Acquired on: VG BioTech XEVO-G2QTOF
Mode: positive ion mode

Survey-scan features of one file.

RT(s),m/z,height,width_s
196,236.944,2.8e2,1
196,112.018,3.7e2,1
197,129.066,3.1e2,2
197,262.070,4.2e2,3
198,128.104,3.8e2,1
198,174.113,6.4e2,3
198,381.217,3.9e2,1
198,381.223,3.8e2,3
198,128.107,4.7e2,1
199,113.963,3.2e2,1
199,175.119,3.5e2,1
199,482.202,4.1e2,1
199,381.233,2.7e2,2
199,482.194,3.3e2,1
199,156.102,3.4e2,2
200,199.988,3.9e2,1
200,174.115,3.9e2,1
200,158.001,3.8e2,1
200,110.019,5.5e2,3
200,112.016,3.0e2,1
200,369.119,3.1e2,1
201,465.182,3.0e2,1
201,128.950,2.6e2,1
201,312.109,6.1e2,2
201,176.968,2.9e2,1
201,293.112,2.9e2,0
201,182.987,4.7e2,2
202,110.021,6.1e2,2
202,186.958,4.7e2,2
202,426.092,3.5e2,1
202,432.187,4.7e2,2
202,141.957,3.6e2,2
202,387.126,3.1e2,3
202,811.209,3.0e2,2
202,176.043,2.8e2,0
202,404.154,4.2e2,2
202,158.003,3.5e2,3
202,312.117,3.2e2,1
202,441.042,4.9e2,1
202,409.109,3.1e2,1
202,664.109,3.7e2,1
203,182.983,4.0e2,1
203,409.113,3.1e2,1
203,158.000,3.0e2,1
203,665.119,2.6e2,1
203,426.085,2.8e2,2
203,308.114,4.8e2,1
203,199.986,2.7e2,1
204,111.017,4.0e2,1
204,182.985,3.9e2,1
204,440.047,2.6e2,1
204,141.959,4.1e2,4
205,175.148,4.0e2,1
205,224.070,3.7e2,1
205,539.204,2.7e2,2
205,225.149,4.6e2,3
205,123.117,3.0e2,3
205,425.152,2.8e2,1
206,425.159,3.9e2,2
206,147.119,3.0e2,1
206,171.993,2.8e2,0
206,171.149,2.7e2,1
206,356.121,4.9e2,2
206,176.059,2.9e2,1
206,217.104,3.1e2,1
206,419.692,2.9e2,1
206,355.185,3.3e2,1
206,179.069,3.0e2,1
206,440.114,3.2e2,2
206,210.062,2.9e2,1
207,186.959,5.1e2,1
207,355.180,3.8e2,1
207,182.066,3.1e2,1
207,227.164,2.7e2,2
207,194.070,5.4e2,1
208,373.129,3.0e2,2
208,189.125,3.0e2,1
208,158.004,3.8e2,3
208,112.017,2.6e2,2
208,208.067,5.0e2,1
208,175.039,2.8e2,1
208,440.037,4.3e2,1
208,158.002,3.7e2,1
209,341.137,3.2e2,2
209,425.093,2.9e2,1
209,208.070,5.2e2,2
209,401.129,2.9e2,0
209,440.042,3.1e2,1
209,186.954,5.4e2,1
209,224.068,3.9e2,2
209,128.951,2.6e2,5
210,382.095,3.2e2,1
210,177.080,2.9e2,2
210,382.100,3.1e2,1
210,383.125,3.0e2,3
210,532.994,2.9e2,1
210,452.032,2.8e2,1
210,161.078,3.5e2,3
211,177.077,2.8e2,1
211,382.094,2.6e2,1
211,400.132,4.8e2,1
212,352.104,3.7e2,2
212,705.205,2.7e2,0
212,130.050,3.5e2,1
212,392.082,2.7e2,1
212,355.123,5.5e2,2
212,441.118,2.9e2,1
212,705.211,2.8e2,1
213,208.069,6.1e2,2
213,387.204,5.4e2,1
213,158.002,5.3e2,1
213,135.117,4.2e2,1
213,334.090,2.7e2,2
213,161.133,5.6e2,2
213,191.036,2.7e2,1
213,227.165,5.8e2,2
213,442.124,2.7e2,2
213,427.165,2.7e2,1
213,171.149,2.8e2,0
214,440.112,4.1e2,3
214,492.150,6.0e2,2
214,441.121,3.8e2,1
214,227.161,4.1e2,2
214,161.131,3.3e2,1
214,175.119,3.2e2,3
214,128.949,3.0e2,2
214,173.135,2.7e2,1
215,237.077,2.7e2,1
215,182.985,3.5e2,2
215,199.990,2.8e2,3
216,227.151,3.0e2,2
216,141.961,3.3e2,1
217,175.149,3.9e2,1
217,359.168,3.7e2,1
217,112.017,4.0e2,1
217,182.981,3.3e2,1
217,197.118,3.2e2,1
218,158.002,4.6e2,2
218,112.019,3.3e2,3
218,157.998,3.7e2,1
218,706.220,2.7e2,1
218,353.115,2.9e2,2
218,175.119,2.6e2,1
219,110.020,6.2e2,2
219,705.215,6.2e2,1
219,128.951,2.9e2,3
219,161.080,5.3e2,2
219,392.079,4.2e2,1
219,355.124,5.2e2,1
219,182.985,3.2e2,1
219,335.158,3.4e2,1
220,110.023,4.8e2,1
220,191.144,6.0e2,3
220,171.993,2.7e2,2
220,353.178,6.1e2,1
220,227.165,3.8e2,1
220,173.133,2.6e2,1
220,353.165,3.9e2,2
220,208.071,2.6e2,0
221,175.149,4.3e2,1
222,427.173,2.8e2,1
222,175.151,3.2e2,1
223,113.965,2.8e2,3
223,182.986,3.8e2,2
223,186.964,3.2e2,2
223,200.092,4.3e2,1
223,354.123,3.4e2,1
223,175.121,3.7e2,1
223,141.962,3.0e2,1
223,237.187,2.8e2,1
223,162.056,5.2e2,1
224,162.054,4.9e2,2
224,225.147,3.1e2,1
224,156.966,3.0e2,1
224,158.003,4.6e2,2
224,128.953,3.2e2,1
224,112.017,3.4e2,2
225,141.959,4.0e2,4
225,207.140,4.4e2,1
225,130.966,4.5e2,2
226,207.066,4.8e2,1
226,159.043,3.2e2,2
226,387.208,2.7e2,1
226,231.051,6.3e2,2
226,171.991,2.7e2,0
226,182.987,2.8e2,2
226,417.071,3.6e2,1
226,171.993,3.1e2,1
227,207.138,5.3e2,3
227,575.177,4.3e2,2
227,353.169,3.3e2,2
227,353.174,3.8e2,1
227,127.039,5.8e2,3
227,199.989,3.6e2,1
227,231.051,4.5e2,1
228,112.018,3.7e2,1
228,236.182,2.7e2,1
228,199.987,2.8e2,1
228,158.003,3.4e2,2
228,315.132,4.5e2,3
